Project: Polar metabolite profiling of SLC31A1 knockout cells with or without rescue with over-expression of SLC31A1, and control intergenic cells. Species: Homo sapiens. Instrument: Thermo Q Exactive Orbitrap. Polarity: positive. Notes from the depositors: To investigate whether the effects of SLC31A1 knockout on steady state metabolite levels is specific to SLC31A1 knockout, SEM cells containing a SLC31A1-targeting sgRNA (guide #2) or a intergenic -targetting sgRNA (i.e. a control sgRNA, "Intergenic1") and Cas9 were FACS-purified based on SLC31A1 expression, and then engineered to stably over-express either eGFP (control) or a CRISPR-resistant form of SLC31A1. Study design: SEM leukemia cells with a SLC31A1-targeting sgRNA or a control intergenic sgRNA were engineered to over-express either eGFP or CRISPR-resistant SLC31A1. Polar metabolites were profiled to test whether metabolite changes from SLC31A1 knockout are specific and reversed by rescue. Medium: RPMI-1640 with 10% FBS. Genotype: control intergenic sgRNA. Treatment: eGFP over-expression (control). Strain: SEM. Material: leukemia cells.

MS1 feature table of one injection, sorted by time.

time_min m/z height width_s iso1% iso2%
1.61 824.615 1.1e6 24 - -
1.61 749.529 1.0e6 21 - -
1.61 357.214 9.7e5 14 - -
1.61 930.424 9.7e5 8 63 -
1.61 654.332 8.2e5 8 - -
1.61 818.569 7.1e5 13 78 -
1.61 928.590 6.1e5 11 - -
1.61 864.574 5.5e5 10 - -
1.61 846.599 5.0e5 10 - -
1.61 930.605 4.9e5 10 - -
1.61 651.534 3.6e5 11 - -
1.64 860.616 2.3e6 19 - -
1.64 87.511 2.2e6 22 - -
1.64 776.553 2.1e6 27 - -
1.64 84.285 1.9e6 21 - -
1.64 818.605 1.9e6 21 - -
1.64 754.537 1.8e6 22 - -
1.64 89.842 1.7e6 19 - -
1.64 820.583 1.7e6 17 45 -
1.64 90.066 1.6e6 21 - -
1.64 663.453 1.5e6 14 - -
1.64 684.202 1.4e6 13 68 41
1.64 814.560 1.3e6 17 - -
1.64 771.608 1.2e6 25 - -
1.64 603.534 1.2e6 17 62 -
1.64 664.456 1.1e6 17 - -
1.64 89.618 1.1e6 16 - -
1.64 610.184 1.0e6 10 - -
1.64 86.951 1.0e6 19 - -
1.64 765.525 1.0e6 19 - -
1.64 823.602 1.0e6 14 - -
1.64 87.175 9.8e5 21 - -
1.64 864.644 9.5e5 21 - -
1.64 92.509 8.9e5 14 - -
1.64 90.178 7.4e5 19 - -
1.64 441.788 7.4e5 8 - -
1.64 512.416 7.3e5 16 - -
1.64 89.617 7.3e5 17 - -
1.64 758.221 6.5e5 13 - -
1.64 702.213 6.4e5 11 - -
1.64 92.507 6.2e5 14 - -
1.64 865.578 5.7e5 11 - -
1.64 90.290 5.6e5 6 - -
1.64 436.342 5.6e5 8 - -
1.64 371.101 5.4e5 10 - -
1.64 89.730 5.4e5 11 - -
1.64 92.620 4.4e5 11 - -
1.66 149.023 1.9e6 19 - -
1.66 705.527 1.9e6 21 - -
1.66 700.572 1.9e6 22 - -
1.66 880.587 1.8e6 17 68 -
1.66 778.537 1.4e6 17 59 -
1.66 740.522 1.4e6 21 - -
1.66 717.561 1.4e6 24 - -
1.66 89.840 1.2e6 21 - -
1.66 760.526 1.0e6 19 - -
1.66 712.527 9.1e5 16 - -
1.66 84.396 8.8e5 21 - -
1.66 89.954 8.4e5 19 - -
1.66 92.733 8.4e5 17 - -
1.66 888.647 8.3e5 13 - -
1.66 828.552 7.6e5 16 - -
1.66 743.541 7.6e5 19 - -
1.66 738.542 7.6e5 14 - -
1.66 628.194 7.4e5 10 - -
1.66 852.553 7.1e5 10 - -
1.66 729.591 6.4e5 17 - -
1.66 781.591 6.2e5 17 - -
1.66 84.395 6.0e5 17 - -
1.66 84.732 5.9e5 19 - -
1.66 87.174 5.8e5 17 - -
1.66 802.594 5.5e5 22 - -
1.66 87.287 4.4e5 16 - -
1.66 194.084 4.4e5 11 - -
1.69 634.452 2.3e6 14 50 -
1.69 590.426 2.2e6 13 33 -
1.69 773.624 2.0e6 29 - -
1.69 760.513 1.6e6 22 - -
1.69 764.523 1.2e6 24 - -
1.69 300.198 1.2e6 11 - -
1.69 717.590 1.1e6 22 - -
1.69 878.569 1.1e6 16 50 -
1.69 742.574 1.0e6 22 - -
1.69 866.660 8.5e5 16 - -
1.69 98.984 6.6e5 17 - -
1.69 765.561 4.2e5 11 - -
1.69 87.846 4.2e5 10 - -
1.69 92.957 3.9e5 8 - -
1.72 546.399 1.8e6 13 43 -
1.72 842.661 1.3e6 22 - -
1.72 677.458 9.7e5 16 - -
1.72 728.521 9.4e5 22 - -
1.72 378.249 9.0e5 17 - -
1.72 692.521 7.7e5 19 - -
1.72 418.243 7.5e5 13 - -
1.72 87.621 6.9e5 19 - -
1.72 556.442 6.3e5 6 - -
1.74 778.574 2.3e6 30 53 -
1.74 692.558 2.1e6 22 38 -
1.74 748.524 1.9e6 24 - -
1.74 664.527 1.7e6 22 52 -
1.74 87.509 1.6e6 24 - -
1.74 760.656 1.6e6 24 - -
1.74 87.735 1.4e6 25 - -
1.74 406.243 1.2e6 21 - -
1.74 81.506 1.2e6 22 - -
1.74 538.519 1.1e6 21 42 -
1.74 648.423 9.5e5 17 - -
1.74 438.378 9.4e5 14 - -
1.74 755.540 9.3e5 19 - -
1.74 819.609 9.1e5 21 - -
1.74 81.504 9.0e5 21 - -
1.74 823.639 8.5e5 19 - -
1.74 279.159 8.0e5 16 - -
1.74 369.351 7.8e5 16 - -
1.74 410.254 7.7e5 8 - -
1.74 728.557 7.6e5 21 - -
1.74 78.503 7.5e5 16 - -
1.74 84.510 7.0e5 10 - -
1.74 383.258 7.0e5 8 - -
1.74 89.952 6.9e5 16 - -
1.74 743.278 6.8e5 11 - -
1.74 86.950 6.7e5 17 - -
1.74 740.556 5.3e5 11 - -
1.74 90.290 5.2e5 11 - -
1.74 78.502 4.9e5 17 - -
1.74 600.468 4.9e5 8 - -
1.74 92.844 4.7e5 14 - -
1.74 92.843 4.6e5 13 - -
1.74 87.062 4.2e5 16 - -
1.77 125.000 2.3e6 24 - -
1.77 751.544 2.1e6 21 - -
1.77 81.393 2.1e6 22 - -
1.77 742.537 1.6e6 19 - -
1.77 556.304 1.5e6 14 - -
1.77 84.283 1.4e6 19 - -
1.77 502.373 1.4e6 14 - -
1.77 716.523 1.4e6 22 53 -
1.77 764.558 1.2e6 17 - -
1.77 777.559 1.2e6 27 - -
1.77 691.546 1.1e6 19 - -
1.77 87.733 1.0e6 24 - -
1.77 90.064 9.0e5 22 - -
1.77 458.347 8.8e5 11 - -
1.77 432.238 8.4e5 17 - -
1.77 824.650 7.7e5 14 - -
1.77 81.618 7.2e5 19 - -
1.77 262.143 6.0e5 13 - -
1.77 87.285 4.8e5 13 - -
1.77 140.010 4.8e5 11 - -
1.77 87.846 4.8e5 6 - -
1.77 82.955 4.3e5 14 - -
1.79 731.605 2.6e6 21 - -
1.79 791.565 2.4e6 25 - -
1.79 449.348 2.2e6 14 - -
1.79 676.454 2.0e6 14 - -
1.79 78.174 2.0e6 22 - -
1.79 767.577 1.8e6 22 - -
1.79 392.254 1.8e6 16 - -
1.79 87.622 1.7e6 27 - -
1.79 302.171 1.5e6 13 - -
1.79 861.619 1.5e6 19 - -
1.79 690.540 1.5e6 22 - -
1.79 78.173 1.5e6 21 - -
1.79 678.507 1.4e6 19 57 -
1.79 528.271 1.4e6 16 - -
1.79 622.407 1.3e6 17 - -
1.79 301.163 1.3e6 21 - -
1.79 437.373 1.3e6 21 - -
1.79 318.191 1.2e6 14 - -
1.79 822.598 1.2e6 19 - -
1.79 305.174 1.2e6 14 - -
1.79 730.573 1.1e6 30 53 -
1.79 780.589 1.1e6 30 - -
1.79 636.423 1.1e6 16 - -
1.79 532.303 9.7e5 11 - -
1.79 354.336 9.4e5 27 - -
1.79 662.439 9.3e5 13 - -
1.79 393.312 8.5e5 11 - -
1.79 606.375 7.9e5 13 - -
1.79 78.286 7.5e5 21 - -
1.79 741.525 6.9e5 21 - -
1.79 620.392 6.9e5 16 - -
1.79 409.281 6.5e5 9 - -
1.79 826.630 6.4e5 16 - -
1.79 580.360 6.3e5 16 - -
1.79 84.730 5.9e5 21 - -
1.79 78.284 5.7e5 19 - -
1.79 90.176 5.1e5 17 - -
1.79 87.063 4.8e5 14 - -
1.79 82.950 4.8e5 16 - -
1.79 704.490 4.8e5 13 - -
1.79 82.954 4.7e5 16 - -
1.82 554.287 2.2e6 14 - -
1.82 719.541 2.2e6 25 - -
1.82 470.069 2.1e6 13 - -
1.82 442.037 2.0e6 9 - -
1.82 822.634 1.6e6 22 - -
1.82 689.558 1.5e6 21 - -
1.82 275.127 1.5e6 14 - -
